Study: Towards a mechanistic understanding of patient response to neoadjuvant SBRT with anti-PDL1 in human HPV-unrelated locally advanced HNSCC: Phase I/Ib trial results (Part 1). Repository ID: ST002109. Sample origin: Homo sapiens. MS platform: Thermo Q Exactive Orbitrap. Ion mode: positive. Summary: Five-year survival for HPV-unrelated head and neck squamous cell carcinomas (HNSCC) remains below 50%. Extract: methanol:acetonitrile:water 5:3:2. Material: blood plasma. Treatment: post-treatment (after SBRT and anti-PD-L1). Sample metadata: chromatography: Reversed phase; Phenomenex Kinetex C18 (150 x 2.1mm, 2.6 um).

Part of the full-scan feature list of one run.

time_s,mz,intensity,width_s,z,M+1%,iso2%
39,235.079,4.3e5,1,-,-,-
39,187.058,3.9e5,2,-,-,-
39,141.066,3.1e5,2,-,-,-
39,118.086,1.4e8,2,1,5,4
39,204.123,6.9e7,1,1,9,-
39,72.082,4.0e7,1,-,-,-
39,182.081,3.7e7,1,1,10,-
39,169.036,1.3e7,1,1,6,-
39,160.133,1.2e7,1,1,8,-
39,150.058,1.2e7,1,1,6,5
39,165.055,9.7e6,1,-,-,-
39,136.076,8.1e6,1,-,-,-
39,218.139,5.3e6,1,1,9,-
39,229.155,5.3e6,1,1,13,-
39,133.032,3.9e6,1,-,-,-
39,137.046,3.1e6,2,-,-,-
39,123.044,2.4e6,1,-,-,-
39,186.112,1.9e6,1,-,-,-
39,212.999,1.8e6,1,-,-,-
39,102.128,1.8e6,1,-,-,-
39,159.028,1.4e6,1,-,-,-
39,226.045,1.4e6,1,-,-,-
39,104.053,1.3e6,1,-,-,-
39,189.073,9.7e5,1,-,-,-
39,139.050,9.7e5,1,-,-,-
39,270.958,9.2e5,2,-,-,-
39,84.045,8.5e5,7,-,-,-
39,148.097,8.1e5,1,-,-,-
39,176.066,8.0e5,2,-,-,-
39,255.037,7.9e5,3,-,-,-
39,248.976,7.8e5,1,-,-,-
39,119.016,7.4e5,1,-,-,-
39,144.102,6.5e5,2,-,-,-
39,188.128,6.2e5,1,-,-,-
39,241.154,6.2e5,1,-,-,-
39,248.149,6.0e5,1,-,-,-
39,119.084,5.9e5,2,-,-,-
39,85.029,5.7e5,2,-,-,-
39,261.057,5.3e5,1,-,-,-
39,286.932,4.9e5,2,-,-,-
39,84.082,4.6e5,28,-,-,-
39,219.097,4.5e5,2,-,-,-
39,192.069,4.4e5,1,-,-,-
39,394.073,4.1e5,1,-,-,-
39,189.123,4.1e5,2,-,-,-
39,200.128,3.5e5,1,-,-,-
39,178.086,3.4e5,1,-,-,-
39,215.016,3.3e5,1,-,-,-
39,231.097,3.1e5,2,-,-,-
39,121.040,3.0e5,1,-,-,-
40,132.102,9.9e7,1,1,7,-
40,86.097,3.7e7,1,1,5,-
40,217.082,1.2e7,3,1,8,4
40,166.086,1.1e7,2,1,10,-
40,239.064,6.2e6,2,1,9,-
40,172.133,1.7e6,2,-,-,-
40,189.087,1.6e6,3,1,6,-
40,205.097,1.5e6,2,1,11,-
40,261.046,1.1e6,3,1,9,-
40,173.078,9.3e5,2,-,-,-
40,145.050,8.4e5,64,-,-,-
40,94.046,6.3e5,2,-,-,-
40,153.066,5.5e5,2,-,-,-
40,277.019,3.9e5,2,-,-,-
40,162.058,3.4e5,2,-,-,-
40,69.071,3.3e5,1,-,-,-
40,209.092,3.0e5,2,-,-,-
40,80.949,2.4e6,4,-,-,-
40,134.045,1.4e6,3,-,-,-
40,188.071,1.4e6,2,-,-,-
40,74.097,1.1e6,7,-,-,-
40,96.922,1.1e6,4,-,-,-
40,82.946,9.6e5,2,-,-,-
40,241.031,9.5e5,3,-,-,-
40,232.154,8.5e5,2,1,16,-
40,88.040,8.1e5,3,-,-,-
40,151.039,7.3e5,3,2,18,-
40,167.013,6.6e5,3,-,-,-
40,178.009,6.1e5,2,-,-,-
40,265.023,5.5e5,2,-,-,-
40,180.087,4.7e5,3,-,-,-
40,125.986,4.3e5,2,-,-,-
40,261.131,3.8e5,2,-,-,-
40,124.040,3.7e5,59,-,-,-
40,441.109,3.7e5,3,-,-,-
40,98.919,3.7e5,4,-,-,-
40,156.027,3.6e5,3,-,-,-
40,151.035,3.4e5,2,-,-,-
40,171.076,3.2e5,4,-,-,-
40,227.079,2.9e5,2,-,-,-
40,126.022,6.3e5,4,-,-,-
40,257.074,4.6e5,3,-,-,-
40,111.040,4.0e5,2,-,-,-
41,323.011,1.3e6,2,-,-,-
41,180.904,4.4e5,2,-,-,-
41,126.055,3.7e5,75,-,-,-
41,142.948,2.3e6,3,-,-,-
41,158.922,6.2e5,3,-,-,-
42,79.022,2.1e6,9,1,2,4
42,198.097,1.2e6,3,1,8,-
42,88.076,5.7e5,8,-,-,-
42,83.061,1.5e7,6,1,5,-
42,98.985,9.5e6,4,-,-,-
42,140.011,2.4e6,4,1,2,-
42,131.010,3.8e5,4,-,-,-
42,100.076,3.4e5,11,-,-,-
43,177.087,6.4e5,6,1,6,-
43,191.102,5.7e5,4,1,10,-
43,235.092,1.8e6,6,1,9,-
43,205.082,4.8e5,6,-,-,-
43,263.123,3.3e5,4,1,7,-
43,205.118,3.1e5,5,-,-,-
44,249.108,2.9e6,3,1,10,1
44,148.043,1.6e6,6,-,-,-
44,146.027,7.8e5,5,1,5,5
44,371.101,8.0e5,68,1,29,17
44,123.056,5.4e5,65,1,8,-
47,381.986,3.3e5,9,1,12,27
48,166.053,5.6e5,7,-,-,-
48,127.039,6.7e5,63,-,-,-
51,182.081,2.3e6,7,1,9,-
51,165.055,5.6e5,7,-,-,-
51,215.016,1.1e6,4,1,8,-
52,132.102,1.0e7,10,1,7,-
52,86.097,3.7e6,10,1,5,-
52,210.061,5.5e5,4,1,6,-
54,104.107,2.0e6,5,1,5,-
54,128.071,3.3e5,69,-,-,-
55,554.176,3.9e5,67,-,-,-
61,167.013,6.7e5,47,-,-,-
61,125.986,4.9e5,47,-,-,-
61,158.003,4.0e5,45,-,-,-
61,149.023,3.3e5,69,-,-,-
61,143.040,3.3e5,43,-,-,-
69,166.086,4.0e6,22,1,10,-
69,120.081,2.1e6,22,1,10,-
69,223.064,8.6e5,68,-,-,-
69,152.071,3.8e5,9,-,-,-
69,297.082,3.7e5,67,-,-,-
77,99.532,4.9e5,48,-,-,-
80,90.527,9.8e5,53,-,-,-
80,158.961,5.0e5,37,-,-,-
82,143.997,3.3e5,47,-,-,-
87,199.069,9.9e5,16,-,-,-
87,463.130,2.9e5,67,-,-,-
92,104.107,2.1e6,12,-,-,-
93,257.074,3.8e5,14,-,-,-
94,177.087,3.0e7,21,-,-,-
95,178.090,1.9e6,21,1,12,-
95,102.055,1.3e6,22,-,-,-
95,88.040,3.9e5,21,-,-,-
96,288.004,4.8e5,17,-,-,-
100,205.082,1.9e6,16,-,-,-
100,131.082,5.3e5,12,-,-,-
100,638.099,4.5e5,10,-,-,-
100,194.118,2.9e5,3,-,-,-
101,346.009,2.7e6,16,1,11,3
101,371.020,8.3e5,9,1,13,-
101,331.053,4.3e5,11,1,11,-
101,217.082,4.0e5,15,-,-,-
101,331.044,3.2e5,11,-,-,-
101,235.092,1.9e7,15,1,8,-
101,187.071,7.2e6,11,1,7,-
101,159.076,2.5e6,11,-,-,-
101,189.087,1.6e6,9,-,-,-
102,119.082,1.3e6,22,1,6,-
102,118.050,6.0e5,17,1,4,-
102,134.045,5.6e5,21,-,-,-
102,124.039,3.9e5,5,-,-,-
102,176.055,3.6e5,20,-,-,-
102,175.031,2.9e5,11,-,-,-
103,426.212,8.7e5,1,1,21,-
103,185.128,1.7e6,2,1,13,-
103,205.097,5.0e7,1,1,13,-
103,188.070,4.8e7,1,1,11,-
103,172.133,4.1e7,2,1,10,-
103,154.123,3.6e6,2,1,10,-
103,295.102,2.8e6,13,-,-,-
103,152.071,2.4e6,2,1,8,-
103,102.034,1.8e6,10,-,-,-
103,219.043,1.6e6,1,-,-,-
103,146.060,1.5e6,1,1,8,-
103,159.092,1.1e6,1,1,7,-
103,129.066,1.0e6,11,-,-,-
103,239.149,9.1e5,1,-,-,-
103,132.081,7.6e5,1,1,8,-
103,113.060,7.3e5,69,-,-,-
103,261.144,6.9e5,2,-,-,-
103,144.081,6.9e5,1,-,-,-
103,118.065,6.7e5,1,-,-,-
103,195.123,6.4e5,8,1,8,-
103,232.027,5.9e5,2,-,-,-
103,628.194,3.9e5,57,1,51,-
103,137.096,3.5e5,2,-,-,-
103,114.055,3.0e5,18,-,-,-
104,181.072,7.5e5,2,1,6,-
104,203.620,3.7e5,2,2,24,-
104,268.154,9.9e5,2,-,-,-
104,179.118,8.6e5,2,1,12,-
104,122.097,3.9e5,2,-,-,-
104,186.539,6.7e5,7,2,19,-
104,300.202,4.3e5,2,1,10,-
105,293.097,1.5e8,13,1,11,-
105,160.060,3.5e6,14,-,-,-
105,250.180,9.1e5,1,1,14,-
105,344.228,6.8e5,1,-,-,-
105,123.055,4.1e5,13,-,-,-
105,315.079,7.9e6,11,1,11,-
105,246.170,2.1e6,2,1,13,-
105,388.254,7.5e5,1,-,-,-
105,111.040,6.0e5,22,-,-,-
105,247.092,5.7e5,9,1,11,-
105,247.144,4.5e5,2,-,-,-
105,317.056,3.9e5,11,-,-,-
105,227.175,3.3e5,2,-,-,-
105,207.149,8.2e5,2,-,-,-
105,94.046,7.0e5,8,-,-,-
105,432.280,4.9e5,2,-,-,-
106,824.322,3.3e5,1,-,-,-
106,114.092,5.8e5,4,-,-,-
106,265.118,2.0e6,2,1,13,-
106,195.088,1.9e6,2,1,9,-
106,132.066,1.4e6,13,-,-,-
107,264.196,1.8e6,2,1,19,-
107,304.212,3.1e5,2,-,-,-
109,138.055,1.1e6,3,-,-,-
109,84.058,5.0e5,6,-,-,-
109,274.092,4.6e5,3,-,-,-
110,308.050,3.2e6,3,1,15,34
110,286.201,1.4e6,3,1,18,-
110,218.211,3.6e5,3,-,-,-
110,213.142,3.5e5,3,-,-,-
111,310.201,6.8e5,3,1,24,-
111,137.132,3.7e5,3,-,-,-
111,554.175,3.4e5,10,-,-,-
111,332.243,3.4e5,3,-,-,-
111,139.018,3.5e5,6,-,-,-
112,288.217,1.7e6,3,1,17,-
112,522.355,1.9e6,6,1,32,-
112,118.087,1.7e6,6,1,6,-
112,122.547,6.7e5,6,-,-,-
112,129.066,6.6e5,6,-,-,-
112,568.339,3.4e5,6,1,36,-
113,102.128,5.0e5,11,-,-,-
113,246.243,4.0e5,3,-,-,-
114,74.097,4.2e6,11,-,-,-
114,494.323,2.2e6,6,1,27,-
114,314.232,2.2e6,3,1,18,-
114,114.074,1.1e6,7,-,-,-
114,104.107,1.1e6,1,-,-,-
114,213.196,1.0e6,4,1,12,-
114,163.133,4.3e5,3,-,-,-
116,316.248,2.8e6,3,1,19,2
116,520.339,1.6e6,7,1,27,-
116,183.078,7.2e5,3,-,-,-
116,363.216,3.0e5,3,1,23,-
117,226.180,4.2e5,4,1,11,-
117,171.149,3.5e5,4,-,-,-
117,244.190,3.4e5,4,-,-,-
119,83.061,1.2e8,12,1,5,-
119,496.339,1.8e7,7,1,26,5
119,758.568,8.4e6,7,1,46,-
119,760.583,6.5e6,9,1,47,12
119,524.370,5.2e6,7,1,29,5
119,703.574,3.8e6,8,1,44,11
119,786.599,3.4e6,9,1,49,17
119,782.568,3.4e6,9,1,50,-
119,544.339,2.9e6,6,1,31,-
119,784.583,1.9e6,9,1,48,-
119,84.081,1.9e6,17,-,-,-
119,97.077,1.4e6,11,1,7,3
119,241.227,1.3e6,3,1,12,-
119,184.073,1.2e6,8,-,-,-
119,274.274,1.1e6,3,1,18,-
119,734.568,1.1e6,7,1,41,10
119,104.107,1.0e6,1,1,5,-
119,806.568,9.9e5,9,1,58,-
119,84.058,9.1e5,12,-,-,-
119,774.599,8.6e5,9,1,45,13
119,808.583,8.5e5,9,1,49,-
119,186.131,7.7e5,2,1,11,-
119,342.263,7.4e5,3,1,24,-
119,701.558,7.2e5,8,1,45,-
119,343.285,6.1e5,2,2,51,-
119,748.584,6.0e5,9,1,52,13
119,101.071,5.9e5,13,1,7,-
119,675.543,4.6e5,8,-,-,-
119,518.321,4.3e5,7,1,24,-
119,239.118,3.7e5,3,1,19,-
119,732.552,3.5e5,7,1,40,-
119,756.552,3.4e5,7,1,57,-
119,780.552,3.4e5,9,1,63,-
120,344.279,3.2e5,3,1,17,-
122,223.063,1.0e6,3,1,3,10
122,228.196,7.7e5,3,1,15,-
124,370.087,7.9e5,4,1,17,35
126,158.154,3.5e5,4,1,10,-
129,415.211,4.3e5,4,1,29,-
130,104.107,5.1e5,2,-,-,-
130,256.300,3.6e5,3,1,19,-
132,104.107,3.7e5,7,-,-,-
143,104.107,3.7e5,5,-,-,-
147,104.107,3.2e5,2,-,-,-
147,100.040,1.6e6,32,-,-,-
147,117.066,8.5e5,77,-,-,-
147,84.045,3.0e5,21,-,-,-
156,338.341,3.1e6,4,1,23,3
158,104.107,5.3e5,3,1,6,-
162,104.107,6.0e5,2,-,-,-
165,104.107,3.6e5,2,-,-,-
171,104.107,4.0e5,2,-,-,-
174,104.107,4.3e5,2,1,5,-
180,104.107,4.7e5,2,1,5,-
183,104.107,6.9e5,2,1,6,-
192,758.568,3.2e5,4,-,-,-
193,104.107,3.0e5,1,-,-,-
195,84.045,3.5e5,39,-,-,-
197,104.107,5.5e5,3,-,-,-
200,123.055,4.2e5,21,-,-,-
201,140.082,1.3e7,56,1,7,-
201,371.101,5.1e5,33,1,27,17
201,223.063,3.3e5,41,-,-,-
203,111.056,3.0e5,22,-,-,-
204,75.056,7.7e5,71,1,3,-
204,84.045,4.4e5,16,-,-,-
204,69.046,3.8e5,11,-,-,-
205,82.049,3.0e5,10,-,-,-
208,179.093,4.2e6,32,-,-,-
208,122.072,2.6e6,32,1,7,-
208,71.061,2.1e6,39,-,-,-
208,110.072,1.1e6,33,1,6,-
208,161.082,9.8e5,27,1,9,-
208,152.082,7.8e5,32,-,-,-
208,120.056,7.1e5,27,1,8,11
208,135.079,6.2e5,31,1,8,-
208,166.097,5.8e5,34,1,11,-
208,160.074,5.1e5,27,-,-,-
208,125.071,4.6e5,33,-,-,-
208,123.056,4.6e5,6,-,-,-
208,149.082,4.5e5,27,1,9,-
208,154.097,4.4e5,32,-,-,-
208,148.087,4.4e5,14,-,-,-
208,175.098,4.1e5,27,-,-,-
208,134.071,4.0e5,26,-,-,-
208,107.061,3.8e5,27,-,-,-
208,153.090,3.5e5,39,1,5,-
208,218.104,3.4e5,31,-,-,-
208,112.063,3.3e5,31,-,-,-
208,139.074,3.2e5,32,-,-,-
208,111.056,2.9e5,17,-,-,-
210,83.061,3.4e7,39,-,-,-
210,84.058,3.1e5,27,-,-,-
216,163.098,2.6e6,27,1,9,-
216,84.081,1.8e6,27,1,6,-
216,124.051,1.5e6,32,-,-,-
216,138.066,1.3e6,33,-,-,-
216,136.087,1.0e6,27,-,-,-
216,137.082,8.7e5,32,-,-,-
216,68.050,8.0e5,33,-,-,-
216,72.045,8.0e5,27,-,-,-
216,121.064,6.5e5,27,-,-,-
216,148.087,4.7e5,11,1,14,24
216,123.056,4.0e5,12,-,-,-
216,96.069,3.5e5,27,-,-,-
216,180.096,3.5e5,32,-,-,-
216,197.103,3.5e5,32,-,-,-
216,165.077,3.2e5,27,-,-,-
216,126.066,3.1e5,33,-,-,-
216,81.045,8.2e6,26,1,5,-
216,113.071,5.7e6,27,1,5,-
216,99.056,4.9e6,25,1,5,1
216,100.064,4.9e6,27,1,5,-
216,85.040,4.6e6,27,1,3,-
216,124.087,4.4e6,27,1,7,-
216,72.069,2.2e6,27,1,4,-
216,98.072,1.7e6,33,1,5,6
216,95.061,1.4e6,27,1,6,20
216,96.056,7.0e5,26,1,5,-
216,115.051,3.9e5,24,-,-,-
216,109.076,3.6e5,31,-,-,-
216,80.050,3.6e5,27,-,-,-
216,84.056,3.4e5,26,-,-,-
217,76.040,2.7e6,10,1,2,-
217,101.071,2.4e6,40,1,5,-
217,97.077,1.1e6,27,1,6,8
217,74.061,1.1e6,33,-,-,-
217,69.046,4.8e5,20,-,-,-
217,101.035,3.4e5,10,-,-,-
217,90.056,3.4e5,10,-,-,-
217,87.056,3.1e5,33,-,-,-
217,85.077,2.5e6,21,1,4,-
217,111.092,6.7e5,27,1,7,-
217,112.087,5.8e5,10,-,-,-
217,126.103,5.2e5,10,1,9,-
217,87.092,4.8e5,5,1,5,-
217,110.020,3.1e5,6,-,-,-
218,108.056,6.2e5,31,1,7,-
218,115.051,3.6e5,7,-,-,-
218,135.067,3.2e5,27,-,-,-
222,100.051,3.0e5,31,-,-,-
